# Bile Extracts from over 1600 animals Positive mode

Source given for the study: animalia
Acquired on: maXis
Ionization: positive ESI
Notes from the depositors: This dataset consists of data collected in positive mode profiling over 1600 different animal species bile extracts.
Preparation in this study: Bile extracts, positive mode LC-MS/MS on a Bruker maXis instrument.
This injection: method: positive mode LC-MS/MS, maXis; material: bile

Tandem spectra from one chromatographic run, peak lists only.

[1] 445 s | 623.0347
540.0052 (100), 623.0312 (87), 477.9879 (44), 558.0175 (36), 393.9703 (28), 475.9951 (27), 455.9847 (26), 413.9762 (22), 415.9718 (17), 331.9510 (13), 541.0078 (12), 351.9587 (11), 539.9133 (10), 457.9840 (10), 289.9440 (8), 478.9870 (8), 290.9293 (7), 287.9471 (7), 311.9480 (6), 333.9500 (6), 353.9565 (6), 395.9719 (6), 274.9346 (6), 352.9461 (5), 414.9511 (5), 125.9929 (5), 416.9658 (5), 329.9570 (5), 558.9968 (4), 413.9320 (4), 373.9583 (4), 267.9456 (4), 291.9428 (4), 494.0059 (4), 309.9509 (4)

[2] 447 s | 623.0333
540.0097 (100), 623.0328 (79), 558.0159 (37), 477.9891 (35), 455.9800 (21), 393.9721 (19), 475.9888 (18), 331.9535 (17), 413.9821 (16), 415.9731 (15), 541.0089 (9), 351.9633 (9), 413.9534 (9), 289.9455 (7), 291.9396 (7), 478.9719 (6), 559.0239 (6), 457.9756 (6), 287.9435 (5), 352.9474 (5), 269.9330 (5), 329.9640 (5), 125.9958 (5), 204.9750 (4), 495.9928 (4)

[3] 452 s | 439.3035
353.2457 (100), 297.1849 (36), 439.2982 (26), 354.2537 (23), 353.1989 (22), 109.1036 (15), 243.1376 (12), 341.2989 (11), 155.0089 (8), 437.1989 (8), 326.2349 (8), 325.2536 (7), 327.1853 (6), 214.1268 (5), 437.2855 (5), 95.0872 (5), 355.2638 (5), 437.3169 (5), 195.1394 (5), 344.2238 (5), 298.1877 (5), 98.9838 (4), 151.1500 (4), 245.7458 (4), 342.3102 (4)

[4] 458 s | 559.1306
559.1293 (100), 461.2673 (5), 158.9681 (4), 256.2690 (4), 200.9512 (3), 224.0611 (3), 223.0603 (3), 248.8877 (3), 213.1023 (2)

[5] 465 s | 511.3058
511.2990 (100), 256.2653 (15), 287.1604 (14), 288.1683 (12), 455.2207 (11), 355.1464 (6), 256.2396 (6), 283.2338 (5), 201.0740 (5), 140.0688 (5), 257.2703 (5), 272.1432 (5), 173.1019 (5), 228.0791 (5), 117.0730 (4), 321.2546 (4), 197.1242 (4), 385.2106 (4), 202.0923 (4)

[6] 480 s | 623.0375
540.0085 (100), 623.0315 (99), 477.9926 (45), 558.0219 (31), 475.9960 (25), 455.9873 (25), 393.9650 (22), 413.9786 (17), 331.9532 (16), 541.0011 (9), 415.9656 (8), 274.9309 (8), 457.9798 (8), 351.9536 (8), 291.9338 (7), 289.9445 (7), 395.9665 (7), 290.9158 (6), 311.9534 (6), 333.9526 (5), 494.0143 (5), 371.9686 (5), 329.9605 (5), 269.9404 (5), 559.0142 (5), 353.9412 (5), 476.9902 (5), 394.9748 (5), 478.9805 (5), 352.9480 (5), 248.9179 (4), 309.9525 (4), 414.9746 (4), 539.8666 (4)

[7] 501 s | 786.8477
184.0758 (100), 200.9529 (21), 310.9257 (19), 378.9094 (11), 393.2984 (10), 226.9524 (10), 174.9509 (8), 413.2463 (7), 447.3480 (7), 447.3007 (6), 185.0374 (5), 242.9246 (5), 462.8853 (5), 158.9576 (5), 446.8698 (5), 448.3417 (5), 514.8854 (4), 336.9301 (4)

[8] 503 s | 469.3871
469.3873 (100), 200.9543 (14), 467.2792 (7), 109.1022 (6), 128.9547 (5), 427.3735 (5)

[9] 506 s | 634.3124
294.0168 (100), 174.0559 (56), 226.9500 (47), 158.9675 (32), 634.3101 (27), 176.9969 (18), 341.2963 (14), 295.0196 (12), 368.0347 (11), 275.9976 (9), 616.3054 (9), 443.2502 (8), 632.4586 (8), 175.0569 (8), 632.5451 (8), 226.8710 (7), 276.9678 (6), 294.8571 (6), 444.2372 (6), 342.2927 (6), 214.0536 (6), 362.9313 (5), 294.9408 (5), 533.3774 (5), 631.4144 (5), 295.8633 (5), 158.8008 (5), 137.1392 (5), 292.1368 (5), 364.2656 (5)

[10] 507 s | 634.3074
294.0150 (100), 174.0546 (95), 226.9505 (37), 295.0105 (17), 158.9668 (16), 276.0061 (16), 341.3105 (16), 175.0588 (15), 147.0431 (15), 368.0486 (15), 342.3018 (10), 176.9928 (9), 294.8596 (9), 362.8438 (9), 342.3291 (8), 214.0491 (7), 239.1218 (7), 444.2380 (7), 296.0259 (7), 237.1183 (7), 631.4436 (6), 226.8728 (6), 359.8933 (6), 275.9703 (6), 293.9486 (6), 151.0783 (5)

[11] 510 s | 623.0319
540.0068 (100), 623.0330 (90), 477.9883 (47), 558.0208 (44), 475.9831 (33), 331.9560 (24), 393.9698 (22), 455.9680 (18), 415.9718 (16), 413.9748 (14), 457.9770 (12), 541.0081 (12), 287.9453 (11), 478.9854 (10), 329.9574 (9), 269.9366 (8), 291.9475 (8), 289.9426 (8), 204.9720 (8), 216.9299 (7), 364.2133 (7), 395.9774 (7), 416.9622 (6), 248.9791 (6), 353.9604 (6), 291.9193 (6), 621.4354 (6), 559.0245 (6), 417.9635 (6), 285.9476 (6), 267.9380 (5), 309.9482 (5), 247.9411 (5), 373.9724 (5), 254.9268 (5), 307.9481 (5)

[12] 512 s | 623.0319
623.0291 (100), 540.0020 (100), 477.9862 (46), 475.9926 (37), 558.0184 (36), 415.9738 (22), 455.9879 (19), 413.9802 (19), 331.9509 (18), 393.9646 (14), 158.9647 (10), 540.9948 (9), 395.9612 (9), 216.9285 (9), 226.9482 (9), 496.0026 (9), 559.0282 (9), 416.9617 (9), 351.9508 (9), 200.9501 (8), 477.9159 (8), 292.9203 (8), 478.9807 (8), 411.9905 (8), 289.9337 (8), 353.9538 (8), 333.9334 (7), 457.9943 (7), 269.9385 (7), 287.9531 (6), 373.9616 (6), 539.8448 (6), 309.9525 (6), 340.3636 (5), 391.9746 (5), 560.0258 (5)
